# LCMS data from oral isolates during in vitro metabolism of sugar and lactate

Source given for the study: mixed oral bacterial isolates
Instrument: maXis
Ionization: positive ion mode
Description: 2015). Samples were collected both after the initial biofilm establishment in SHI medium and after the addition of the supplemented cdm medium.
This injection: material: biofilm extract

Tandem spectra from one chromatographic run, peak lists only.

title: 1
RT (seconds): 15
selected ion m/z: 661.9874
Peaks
181.9612:8
191.0729:8
193.0380:7
207.0526:11
223.0239:9
225.0235:6
235.0592:7
251.0286:7
659.9824:100
661.9839:9

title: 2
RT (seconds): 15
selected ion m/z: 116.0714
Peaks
114.1083:100
116.0697:94

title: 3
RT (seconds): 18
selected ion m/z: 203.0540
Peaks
101.0239:6
124.0393:6
130.0487:16
134.9922:10
148.0611:7
156.0325:7
157.0509:6
170.0450:9
201.0908:6
203.0521:100

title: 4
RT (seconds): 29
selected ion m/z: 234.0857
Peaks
110.0707:100
110.9750:64
112.1079:56
116.0079:56
129.1043:60
135.0533:64
146.0567:94
183.9032:58
187.1016:83
216.0564:54

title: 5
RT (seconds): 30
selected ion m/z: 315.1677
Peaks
132.1020:30
133.1034:22
162.9968:23
165.0569:23
182.0808:25
185.0914:59
187.1083:100
188.1109:31
244.1284:66
315.1666:31

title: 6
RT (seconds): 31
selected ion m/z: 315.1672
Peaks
127.0836:33
132.1023:92
141.1063:29
155.0825:29
185.0919:52
186.1909:28
187.1073:100
188.1080:30
239.0422:39
297.1140:29

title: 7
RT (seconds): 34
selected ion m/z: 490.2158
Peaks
159.0273:13
171.0759:13
181.0985:23
203.1008:100
217.0815:17
274.1380:17
288.1196:17
339.1613:22
487.2139:19
490.2125:34

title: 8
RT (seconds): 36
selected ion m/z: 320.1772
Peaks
127.0854:32
155.0796:26
175.1174:23
215.1178:26
216.0303:19
231.0335:19
242.1132:24
249.1431:100
259.0860:18
261.1214:22

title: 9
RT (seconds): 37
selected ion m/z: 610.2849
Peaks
152.0556:13
155.0831:25
167.0851:13
189.0908:24
286.1400:38
315.0999:12
341.2400:14
422.2042:16
502.1673:13
610.2838:100

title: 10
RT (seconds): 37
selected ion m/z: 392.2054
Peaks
145.0607:13
155.0826:13
171.0744:22
172.0816:9
226.1500:10
301.1871:13
320.1757:100
320.6764:40
321.1788:22
372.2169:9

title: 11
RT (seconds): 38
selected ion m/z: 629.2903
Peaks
101.0939:14
226.1159:18
278.0783:18
311.1663:16
331.1635:26
339.1623:18
352.6570:16
501.2322:29
502.2318:19
629.2873:100

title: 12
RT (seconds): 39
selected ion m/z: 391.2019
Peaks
143.0805:17
209.0927:31
226.1180:24
249.1434:29
255.1448:19
285.1226:18
320.1754:48
334.1769:100
349.0007:17
383.1981:20

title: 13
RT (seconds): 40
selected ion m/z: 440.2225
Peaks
116.0874:16
120.0773:16
129.1059:16
255.1386:20
273.1785:28
337.7931:18
354.1757:21
385.2765:17
392.8369:20
440.2225:100

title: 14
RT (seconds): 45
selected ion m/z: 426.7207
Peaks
189.0889:18
230.1179:24
255.1443:16
267.0774:22
283.1391:14
329.1910:24
362.6889:100
363.1894:45
363.6909:27
426.7200:16

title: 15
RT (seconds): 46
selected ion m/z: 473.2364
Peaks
152.0360:15
159.1151:12
224.9754:14
266.0905:14
284.0079:12
288.1525:100
289.1483:19
343.1249:11
429.1475:12
473.2385:17

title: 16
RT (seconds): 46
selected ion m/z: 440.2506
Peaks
164.9286:8
169.1322:12
197.1317:11
227.1838:8
244.1281:100
245.1324:10
253.0639:9
295.0595:8
306.0584:9
440.2523:17

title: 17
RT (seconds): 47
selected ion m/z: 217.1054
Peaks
146.0665:13
150.1694:10
153.0093:10
167.9738:13
187.0582:11
195.1351:13
197.1000:13
206.0651:11
210.0062:13
217.1049:100

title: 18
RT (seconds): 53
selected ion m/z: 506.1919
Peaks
113.0710:13
143.0897:9
171.0752:26
318.1288:100
353.1281:9
359.2201:9
363.1347:10
430.1499:11
504.2076:8
506.1862:22

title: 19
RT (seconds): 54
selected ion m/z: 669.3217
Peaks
285.0980:14
339.1714:28
360.6776:13
393.2866:13
414.1954:16
510.5237:15
511.2343:19
516.6033:13
622.0251:18
669.3159:100

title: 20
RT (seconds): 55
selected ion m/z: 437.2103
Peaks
203.1023:80
211.0940:18
302.1057:16
303.0646:14
307.9763:15
364.8852:14
383.7194:17
393.1998:14
435.0426:14
437.2125:100

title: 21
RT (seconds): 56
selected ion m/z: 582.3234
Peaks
129.1027:53
167.0799:12
215.1386:16
218.1327:13
240.1019:11
240.1305:15
307.1491:11
341.2363:12
357.1729:16
582.3207:100

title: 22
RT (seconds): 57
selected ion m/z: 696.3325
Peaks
127.0867:19
155.0792:19
325.1471:22
339.1440:16
341.1407:15
372.1861:15
443.5350:16
489.1325:16
504.0467:16
696.3260:100

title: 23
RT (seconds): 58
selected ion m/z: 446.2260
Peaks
132.1012:11
143.0824:11
171.0736:21
276.1184:100
277.1266:15
301.0376:14
354.0973:11
375.1867:11
410.2173:12
428.2101:12

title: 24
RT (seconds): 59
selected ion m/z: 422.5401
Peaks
205.0350:73
223.9437:75
260.0607:80
322.2657:71
333.1381:86
336.1672:96
346.6766:71
377.0211:100
384.6867:84
411.1747:67

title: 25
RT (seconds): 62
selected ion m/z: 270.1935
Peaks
98.0582:28
141.1038:19
177.9686:15
183.1472:21
188.0776:16
197.0189:16
199.1420:18
223.9943:17
255.0495:15
270.1917:100

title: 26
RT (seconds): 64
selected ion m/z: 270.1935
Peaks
131.0003:15
131.0693:12
177.0042:17
205.0350:12
211.1417:29
212.1485:12
253.1270:12
253.1650:13
255.1766:12
270.1915:100

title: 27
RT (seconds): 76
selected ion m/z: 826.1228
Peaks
146.0594:4
159.0918:4
188.0697:27
189.0735:8
205.0988:19
206.0980:4
540.0012:4
622.0265:100
623.0290:18
624.0281:6

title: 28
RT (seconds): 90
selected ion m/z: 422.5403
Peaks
131.0022:21
212.1082:19
226.1142:20
286.1104:23
296.0928:21
331.9588:21
377.0135:100
386.1638:22
397.8465:22
404.0471:19

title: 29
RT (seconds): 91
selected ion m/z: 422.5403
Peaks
131.0033:71
168.9916:36
173.9534:38
296.1853:38
317.0672:38
339.1807:42
377.0178:100
386.0268:94
401.2077:38
403.0875:40

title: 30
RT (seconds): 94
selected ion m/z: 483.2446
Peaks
148.0625:36
155.0371:22
276.8783:23
286.9998:22
387.0873:22
402.3088:24
408.1257:24
410.1586:23
439.7334:28
483.2442:100

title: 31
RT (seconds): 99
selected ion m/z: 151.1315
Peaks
100.9879:7
105.0213:8
120.0819:14
130.0029:8
133.0063:10
134.0972:43
134.9459:11
135.1035:100
136.1103:8
151.1311:7

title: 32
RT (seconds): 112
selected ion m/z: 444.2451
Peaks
147.0797:22
149.0230:17
244.1267:100
249.9740:15
289.9981:14
325.1482:16
365.0525:14
398.6607:18
405.7330:16
442.2325:15

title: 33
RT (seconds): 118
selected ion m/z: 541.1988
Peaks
283.1051:100
284.1058:18
299.0691:15
317.0796:14
335.0894:17
345.0749:16
346.1610:3
363.0848:15

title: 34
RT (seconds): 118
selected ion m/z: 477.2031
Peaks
235.0711:6
253.0847:5
271.0934:4
280.0953:3
281.0768:12
283.1043:100
284.1089:13
289.1017:4
299.0919:16
317.0988:13

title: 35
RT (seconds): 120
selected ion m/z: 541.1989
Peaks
283.1045:100
284.1068:12
299.0703:10
317.0790:16
335.0891:11
345.0739:13
346.0806:5
346.6584:4
363.0839:12
364.0856:6

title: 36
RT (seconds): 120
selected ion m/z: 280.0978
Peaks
155.0644:21
191.0562:19
193.0156:20
197.1310:20
219.1108:82
220.1095:20
229.0504:20
253.0878:20
261.0953:20
280.0984:100

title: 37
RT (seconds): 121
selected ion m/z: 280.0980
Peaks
109.0817:30
135.0222:30
177.0062:29
219.1089:49
230.0122:26
237.1047:26
249.1182:29
261.1236:27
271.0905:33
280.0959:100

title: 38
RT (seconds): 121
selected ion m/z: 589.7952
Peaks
133.0660:13
214.9874:14
261.1199:18
330.0924:16
376.6957:14
410.1628:14
460.5399:14
463.1616:14
568.3133:14
589.7891:100

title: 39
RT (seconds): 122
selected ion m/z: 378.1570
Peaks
97.9708:17
136.0756:18
181.0083:18
198.1212:15
257.1006:16
261.1230:35
271.0806:21
280.0952:100
317.0777:23
372.1938:15

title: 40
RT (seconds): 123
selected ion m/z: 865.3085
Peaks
299.0666:35
317.0797:57
335.0894:71
345.0745:69
346.0740:29
363.0854:78
364.0875:39
559.1807:32
605.1889:100
606.1969:74

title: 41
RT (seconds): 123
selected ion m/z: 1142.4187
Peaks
362.0636:75
363.0678:16
380.0762:100
381.0761:24
559.1854:9
622.1811:99
623.1823:25
624.1746:9
882.2946:22
883.3000:19

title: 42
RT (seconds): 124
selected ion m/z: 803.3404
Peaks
135.0083:13
280.0957:23
283.1047:100
284.1082:47
345.0805:24
410.1476:21
417.0838:13
535.1683:13
543.2213:26
670.2797:12

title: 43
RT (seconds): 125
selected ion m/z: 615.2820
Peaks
129.1018:16
143.0816:14
240.1375:19
247.1094:49
324.1656:15
374.1237:14
377.0202:12
558.9954:11
571.1677:13
615.2753:100

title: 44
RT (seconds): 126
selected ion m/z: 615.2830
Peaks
147.0785:16
150.0597:33
207.0061:16
222.1218:23
240.1368:20
247.1132:61
248.1109:35
369.1830:20
428.9785:16
615.2756:100

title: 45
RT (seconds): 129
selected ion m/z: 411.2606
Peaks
116.0751:10
171.1483:11
199.1440:15
213.1228:100
214.1264:15
215.1186:9
310.9907:9
359.1371:10
361.6533:11
393.6734:10

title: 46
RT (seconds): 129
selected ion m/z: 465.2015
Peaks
221.9261:15
244.1245:14
251.1331:16
300.1165:15
357.0921:15
400.6748:26
401.1718:13
419.2126:13
440.7270:15
465.1947:100

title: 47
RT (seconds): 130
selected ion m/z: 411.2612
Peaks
116.0695:17
135.0013:6
144.0722:8
171.1483:5
199.1466:9
213.1228:100
214.1235:24
229.1377:7
296.1921:8
379.1213:6

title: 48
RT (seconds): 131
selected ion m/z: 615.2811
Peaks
129.1011:12
209.0900:13
222.1233:12
227.1058:11
240.1339:15
247.1093:55
248.1107:10
351.1606:13
369.1727:18
615.2787:100

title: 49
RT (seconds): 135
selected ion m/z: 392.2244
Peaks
127.0860:21
129.0650:40
147.1133:21
155.0800:22
200.1017:37
244.1646:86
301.1859:33
328.1923:100
349.0108:22
383.2114:23

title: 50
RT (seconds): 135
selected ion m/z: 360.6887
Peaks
110.0728:16
116.0688:23
129.1019:11
176.0728:8
195.1796:8
228.0365:8
248.1616:8
289.1615:13
303.1565:13
360.6848:100

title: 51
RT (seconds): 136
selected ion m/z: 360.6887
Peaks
110.0717:39
116.0687:34
129.1033:14
130.0665:14
177.0618:13
226.1272:16
258.1323:15
312.1676:16
345.1369:15
360.6874:100

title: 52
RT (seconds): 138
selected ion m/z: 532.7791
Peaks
155.0833:15
242.1132:24
256.1266:15
311.0013:16
311.1803:16
343.9548:14
352.6757:14
411.6996:28
443.2751:23
532.7759:100

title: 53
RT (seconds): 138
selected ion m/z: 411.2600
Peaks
133.0407:11
169.1287:12
171.1550:16
213.1230:100
214.1233:29
221.0257:13
233.8674:13
331.2158:12
336.6637:12
409.6750:13

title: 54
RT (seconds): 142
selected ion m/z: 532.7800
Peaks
127.0877:35
155.0802:13
212.1383:8
242.1165:8
295.1313:8
312.1625:14
399.2039:9
455.7414:10
496.2496:8
532.7767:100

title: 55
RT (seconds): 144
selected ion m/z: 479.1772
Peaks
251.0820:100
252.0840:27
253.0730:13
254.0208:8
301.1102:6
322.6624:6
366.1331:6
387.6717:15
388.1693:15
449.5150:6

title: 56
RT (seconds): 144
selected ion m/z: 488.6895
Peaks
145.0988:9
227.1374:22
259.1141:100
260.1172:12
261.1207:11
268.1680:14
366.2168:9
445.2130:10
485.7098:10
488.6863:21

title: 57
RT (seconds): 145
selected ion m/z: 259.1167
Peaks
107.0480:11
131.0006:14
165.0590:13
183.0703:11
200.1122:11
214.0632:11
217.0934:13
220.9221:13
243.1335:11
259.1138:100

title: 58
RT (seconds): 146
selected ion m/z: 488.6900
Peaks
254.1382:8
259.1144:100
276.1137:8
303.1061:8
324.1369:8
364.1745:8
408.7530:8
486.2635:10
486.7014:9
488.6867:58

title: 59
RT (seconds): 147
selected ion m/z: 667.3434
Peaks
124.9452:17
155.0804:31
173.0885:23
224.1015:17
270.1440:27
327.1644:21
464.6531:17
549.7849:23
622.0262:18
667.3345:100

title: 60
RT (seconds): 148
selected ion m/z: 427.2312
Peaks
127.0877:11
171.0754:29
203.1022:40
207.9951:12
235.0223:11
255.1409:15
343.1622:15
363.1997:100
363.7018:46
364.1990:16
